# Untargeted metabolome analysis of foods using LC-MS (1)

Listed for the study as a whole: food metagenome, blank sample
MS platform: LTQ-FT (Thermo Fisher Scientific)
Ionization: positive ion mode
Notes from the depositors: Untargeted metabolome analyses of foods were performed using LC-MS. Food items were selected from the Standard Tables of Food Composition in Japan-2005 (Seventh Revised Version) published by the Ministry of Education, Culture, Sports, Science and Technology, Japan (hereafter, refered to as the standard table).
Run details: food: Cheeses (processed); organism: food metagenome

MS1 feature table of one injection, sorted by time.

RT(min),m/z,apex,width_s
38.17,583.841,3.7e6,11
38.17,583.591,2.7e6,11
38.25,643.623,2.9e6,9
38.25,643.372,1.9e6,9
38.25,515.100,1.9e6,9
38.35,772.418,8.1e6,10
38.45,465.713,4.4e6,14
38.48,674.369,3.1e6,11
38.50,449.914,5.3e6,11
38.53,575.853,1.5e6,11
38.56,582.629,1.7e6,13
38.71,568.837,4.0e6,10
38.74,520.951,2.4e7,12
38.74,780.923,8.1e6,12
38.81,521.262,3.3e6,14
38.83,456.221,1.6e6,10
39.03,684.394,3.9e6,11
39.06,626.378,4.0e6,10
39.06,417.921,2.0e6,9
39.09,632.313,1.2e8,17
39.09,602.314,4.0e7,16
39.12,1263.627,5.6e6,14
39.12,1233.627,4.2e6,13
39.12,632.295,3.0e6,17
39.26,545.971,1.7e6,9
39.41,274.681,1.0e7,12
39.41,548.355,6.1e6,12
39.44,698.419,2.3e6,12
39.46,633.360,3.4e6,13
39.63,728.914,3.2e6,19
39.63,728.413,1.9e6,19
39.66,728.663,4.6e6,15
39.66,583.332,3.5e6,15
39.66,729.165,1.8e6,17
39.69,583.533,2.0e6,18
39.71,975.537,1.2e7,13
39.71,568.639,7.9e6,12
39.71,852.456,4.4e6,12
39.71,583.131,4.2e6,17
39.71,582.931,2.3e6,19
39.71,659.319,1.9e6,19
39.74,659.339,6.1e7,19
39.74,846.495,8.0e6,13
39.74,717.452,2.6e6,12
39.77,488.271,5.3e7,18
39.77,359.229,1.2e7,15
39.77,1017.567,2.3e6,15
39.77,1146.610,2.2e6,18
39.86,689.347,1.7e6,13
39.88,813.424,2.6e6,11
40.03,733.874,3.4e7,12
40.08,570.796,2.8e6,13
40.10,791.874,2.8e6,11
40.16,643.010,9.2e6,11
40.16,964.017,1.8e6,10
40.26,665.351,2.7e6,13
40.32,650.370,1.6e6,11
40.34,604.996,6.5e6,11
40.34,554.793,5.0e6,11
40.42,1020.431,2.6e6,12
40.52,331.702,1.9e7,10
40.54,662.397,2.4e7,10
40.56,574.309,1.6e6,10
40.61,560.787,2.0e7,15
40.61,496.266,6.2e6,7
40.64,905.481,4.1e7,12
40.64,453.245,3.6e7,13
40.66,1120.572,3.3e6,13
40.66,603.000,2.0e6,13
40.69,601.660,6.1e7,13
40.69,991.529,2.7e6,12
40.74,901.990,1.0e7,12
40.74,496.768,3.9e6,10
40.83,969.529,3.5e6,11
40.93,698.910,1.2e7,14
40.93,698.360,1.7e6,14
40.95,698.407,1.9e8,16
40.95,1395.818,3.5e6,14
40.95,1093.630,1.6e6,11
40.98,791.439,4.6e7,13
40.98,396.224,4.0e7,14
40.98,744.927,3.4e6,13
41.04,783.409,1.1e7,14
41.19,588.303,8.0e6,11
41.19,586.286,2.1e6,10
41.21,741.394,2.7e6,19
41.24,680.705,1.1e7,10
41.26,1020.559,2.6e6,10
41.31,684.846,4.4e6,9
41.33,715.397,3.0e7,11
41.33,498.938,5.6e6,9
41.33,462.271,4.3e6,11
41.33,747.905,3.1e6,9
41.33,612.991,1.5e6,9
41.41,963.538,1.6e6,11
41.44,854.459,1.3e7,11
41.44,642.692,4.9e6,13
41.47,569.974,6.5e7,11
41.52,720.856,2.3e6,11
41.55,1079.613,4.5e6,23
41.59,577.815,2.4e6,12
41.62,540.309,2.6e6,18
41.62,707.234,2.2e6,10
41.62,772.167,2.0e6,9
41.62,772.418,1.7e6,9
41.65,439.292,3.3e6,25
41.65,617.935,2.2e6,12
41.65,618.135,2.1e6,12
41.74,792.461,1.3e7,11
41.74,876.468,1.6e6,11
41.76,546.774,3.8e6,10
41.76,438.736,3.2e6,10
41.81,1008.571,1.4e7,11
41.81,504.791,3.0e6,11
41.84,483.789,2.8e6,11
41.86,483.287,6.3e6,16
41.88,965.566,1.8e7,30
41.93,610.321,3.5e7,11
41.95,1219.644,1.5e6,11
42.01,545.801,1.1e7,15
42.05,755.429,1.4e8,15
42.05,755.930,3.7e7,13
42.05,860.501,2.7e6,15
42.08,1132.647,5.2e6,9
42.08,755.375,1.8e6,13
42.23,509.787,1.5e7,12
42.23,1018.572,3.0e6,12
42.28,627.338,3.0e6,12
42.31,633.361,3.3e6,12
42.31,1097.573,2.1e6,12
42.33,642.335,5.3e6,11
42.33,962.434,3.9e6,12
42.38,761.061,1.7e6,20
42.44,313.155,4.7e6,14
42.49,845.414,2.0e6,11
42.54,740.457,1.6e6,14
42.59,814.465,3.6e7,11
42.62,907.172,2.8e6,11
42.64,670.855,2.8e6,12
42.76,783.437,4.3e6,13
42.76,940.326,2.3e6,12
42.76,671.948,2.3e6,15
42.76,672.091,1.9e6,10
42.76,709.408,1.9e6,15
42.78,783.603,6.7e6,12
42.78,783.938,4.0e6,12
42.78,940.126,2.9e6,12
42.78,671.805,2.5e6,15
42.78,939.926,1.9e6,13
42.78,671.662,1.8e6,15
42.78,940.526,1.7e6,12
42.81,615.373,1.8e6,12
42.81,560.305,1.6e6,12
42.87,839.952,1.6e7,13
42.89,650.664,3.7e6,13
42.89,977.514,1.8e6,13
42.92,650.684,1.2e8,12
42.92,975.524,2.1e7,12
42.98,807.434,3.8e6,10
43.03,511.807,2.4e6,11
43.05,559.322,4.2e7,12
43.05,1117.642,6.8e6,12
43.05,794.443,3.9e6,12
43.08,943.508,3.1e7,12
43.13,883.468,1.2e7,13
43.21,471.246,2.5e6,15
43.35,453.738,2.1e6,10
43.35,816.950,1.9e6,12
43.38,797.649,3.5e6,13
43.38,797.448,3.3e6,13
43.38,664.875,3.1e6,13
43.38,797.849,3.0e6,15
43.38,664.707,2.7e6,13
43.41,893.493,3.4e6,11
43.41,766.139,2.0e6,13
43.41,765.995,1.7e6,13
43.41,798.050,1.5e6,13
43.44,893.327,1.6e6,13
43.44,766.282,1.6e6,13
43.48,446.269,2.9e6,8
43.58,623.843,7.9e7,12
43.58,1246.685,8.3e6,12
43.65,891.530,2.4e7,22
43.68,446.269,5.0e6,18
43.68,978.566,4.8e6,15
43.70,926.501,8.1e6,18
43.70,463.754,3.1e6,17
43.70,489.786,1.7e6,18
43.76,1007.502,9.7e6,11
43.94,1001.509,5.3e7,18
43.94,1002.014,3.4e6,13
43.97,501.258,8.4e6,20
44.26,676.341,9.0e6,12
44.41,806.408,9.5e7,15
44.44,404.210,3.3e6,13
44.44,806.388,3.1e6,12
44.50,876.143,2.0e6,16
44.60,348.216,5.8e6,11
44.60,695.426,1.7e6,12
44.75,683.856,3.6e7,11
44.78,1001.038,5.4e6,16
44.89,619.334,2.6e7,12
44.92,760.623,1.7e7,15
44.92,760.423,1.5e7,15
44.92,760.824,1.3e7,15
44.92,761.025,7.5e6,13
44.92,760.224,6.7e6,13
44.92,950.032,1.6e6,12
44.95,950.532,5.0e6,12
44.95,634.022,4.4e6,13
44.95,950.281,4.1e6,12
44.95,633.855,3.7e6,13
44.95,951.034,1.9e6,12
44.95,634.357,1.9e6,12
44.95,798.229,1.6e6,13
44.95,633.689,1.6e6,12
44.95,798.029,1.6e6,13
45.11,713.874,2.1e6,14
45.13,841.428,2.7e6,9
45.19,513.288,3.4e6,13
45.19,1025.572,2.0e6,13
45.21,1100.580,9.5e6,16
45.21,550.793,4.5e6,14
45.21,1064.191,2.3e6,13
45.21,1063.990,2.2e6,13
45.24,886.826,3.2e6,13
45.24,524.314,2.3e6,10
45.24,886.659,1.9e6,13
45.24,1064.391,1.8e6,13
45.27,864.955,3.6e6,12
45.30,991.547,1.6e6,12
45.35,700.716,2.0e6,15
45.41,1050.571,6.3e6,16
45.41,1309.630,5.6e6,14
45.41,873.422,5.6e6,10
45.48,576.351,2.7e6,13
45.51,405.237,1.6e7,13
45.51,809.467,9.5e6,12
45.56,1052.554,9.5e6,12
45.58,526.779,4.0e7,14
45.60,761.409,1.7e6,11
45.91,469.758,1.5e7,12
45.91,938.512,4.2e6,12
46.00,821.454,1.7e6,11
46.00,1076.694,1.7e6,11
46.03,1255.642,2.9e6,11
46.06,763.408,2.7e6,14
46.20,923.762,2.3e6,14
46.20,1230.313,2.2e6,10
46.20,1476.419,1.8e6,16
46.23,1055.439,1.2e7,16
46.23,923.261,8.8e6,14
46.23,1054.585,7.5e6,14
46.23,1055.727,4.5e6,14
46.23,1230.180,4.0e6,12
46.23,820.788,3.2e6,14
46.23,820.565,2.1e6,14
46.23,1476.820,1.9e6,14
46.23,1055.871,1.8e6,14
46.26,1230.511,1.7e7,16
46.26,1230.347,1.1e7,16
46.26,923.386,8.7e6,14
46.26,923.136,6.4e6,14
46.26,923.011,4.6e6,12
46.26,820.677,3.3e6,12
46.26,1054.701,3.2e6,10
46.26,1476.618,2.5e6,14
46.26,821.122,2.4e6,14
46.26,922.886,2.3e6,12
46.26,1055.096,1.8e6,12
46.26,1477.021,1.7e6,16
46.26,1054.809,1.5e6,14
46.29,1054.558,1.7e6,9
46.32,1055.009,2.8e7,16
46.32,1055.151,2.7e7,16
46.32,1054.867,2.2e7,16
46.32,1055.295,2.1e7,16
46.32,1054.726,1.6e7,16
46.32,1055.583,7.2e6,17
46.32,863.434,2.2e6,14
46.35,1229.449,9.6e6,12
46.35,1228.950,1.8e6,10
46.38,983.955,3.2e7,12
46.38,983.755,3.1e7,12
46.38,984.156,2.4e7,12
46.38,983.557,2.0e7,12
46.38,984.358,1.5e7,10
46.38,1229.951,6.4e6,12
46.38,1229.200,6.0e6,10
46.38,819.966,2.4e6,12
46.41,983.359,6.3e6,12
46.44,941.343,3.8e6,12
46.44,940.341,2.1e6,14
46.46,940.741,8.7e6,14
46.46,940.941,8.7e6,12
46.46,940.541,6.4e6,12
46.46,941.142,6.2e6,12
46.46,1175.676,3.5e6,10
46.49,1107.117,3.3e6,15
46.49,773.434,2.9e6,14
46.49,1176.178,2.2e6,12
46.49,1006.376,2.1e6,12
46.49,738.413,2.0e6,15
46.49,784.119,1.7e6,10
46.49,1175.425,1.7e6,14
46.52,1023.975,5.3e7,14
46.52,1023.776,4.8e7,14
46.52,1024.176,4.1e7,14
46.52,1023.578,2.6e7,14
46.52,1279.227,6.8e6,12
46.52,853.320,4.0e6,14
46.52,853.152,2.5e6,14
46.52,1278.979,2.2e6,10
46.55,1024.378,2.4e7,14
46.55,1279.476,1.1e7,12
46.55,1023.382,8.0e6,14
46.55,853.654,2.8e6,15
46.55,1024.126,1.6e6,14
46.58,638.320,1.1e7,17
46.61,1150.633,2.1e6,17
46.66,1088.509,1.6e6,10
46.72,583.323,4.7e6,12
46.72,677.368,2.2e6,17
46.72,1307.498,1.9e6,12
46.75,1046.595,1.7e7,12
46.75,1046.395,1.6e7,10
46.75,1046.796,1.5e7,10
46.75,1046.197,1.0e7,10
46.75,1046.997,8.9e6,10
46.75,1307.749,3.0e6,10
46.75,1045.998,2.4e6,12
46.75,872.166,2.4e6,10
46.78,1308.250,2.1e6,14
46.89,1213.668,3.2e6,16
46.91,607.336,3.7e6,14
46.94,552.825,7.3e6,10
46.94,1104.646,1.9e6,13
46.99,1018.317,1.9e6,15
46.99,748.372,1.8e6,13
46.99,1018.471,1.6e6,10
47.01,1018.241,2.3e6,14
47.01,945.582,1.7e6,14
47.01,945.509,1.7e6,16
47.01,945.437,1.6e6,10
47.01,1018.009,1.6e6,10
47.04,1018.164,2.4e6,12
47.04,1018.393,1.8e6,15
47.04,1018.086,1.8e6,10
47.04,1102.842,1.8e6,13
47.04,1102.926,1.7e6,13
47.06,882.609,2.1e6,9
47.06,945.725,1.6e6,10
47.06,945.796,1.5e6,18
47.06,882.475,1.5e6,13
47.09,1038.645,1.5e6,8
47.11,650.852,3.3e6,12
47.11,1132.882,1.6e6,8
47.11,1224.395,1.5e6,9
47.14,958.592,1.6e6,10
47.19,995.012,3.1e6,16
47.19,1300.703,3.0e6,16
47.19,994.659,2.1e6,14
47.19,1127.811,1.7e6,16
47.21,994.953,3.7e6,14
47.21,994.836,2.7e6,14
47.21,939.845,2.2e6,9
47.21,939.623,1.8e6,16
47.21,939.568,1.6e6,20
47.21,890.380,1.6e6,17
47.23,995.070,3.9e6,9
47.23,1056.950,3.9e6,10
47.23,1057.075,3.7e6,14
47.23,1057.012,3.6e6,13
47.23,1057.136,3.4e6,14
47.23,1056.886,3.1e6,13
47.23,1207.727,3.0e6,10
47.23,1057.200,2.8e6,13
47.23,1207.801,2.7e6,17
47.23,1208.084,2.4e6,9
47.23,1056.824,2.3e6,13
47.23,1127.213,2.2e6,10
47.23,572.345,2.1e6,19
47.23,1408.933,1.8e6,10
47.23,890.221,1.7e6,10
47.26,1127.412,3.5e6,13
47.26,1127.679,2.9e6,13
47.26,994.894,2.8e6,14
47.26,1207.941,2.5e6,14
47.26,1127.279,2.4e6,19
47.26,939.679,2.3e6,9
47.26,995.130,2.2e6,14
47.26,995.187,2.0e6,10
47.26,1300.779,1.9e6,13
47.26,1075.939,1.8e6,4
47.26,1056.762,1.8e6,13
47.28,1127.345,4.0e6,13
47.28,994.777,3.2e6,16
47.28,1208.015,2.6e6,20
47.28,1127.742,1.7e6,13
47.28,1127.145,1.7e6,23
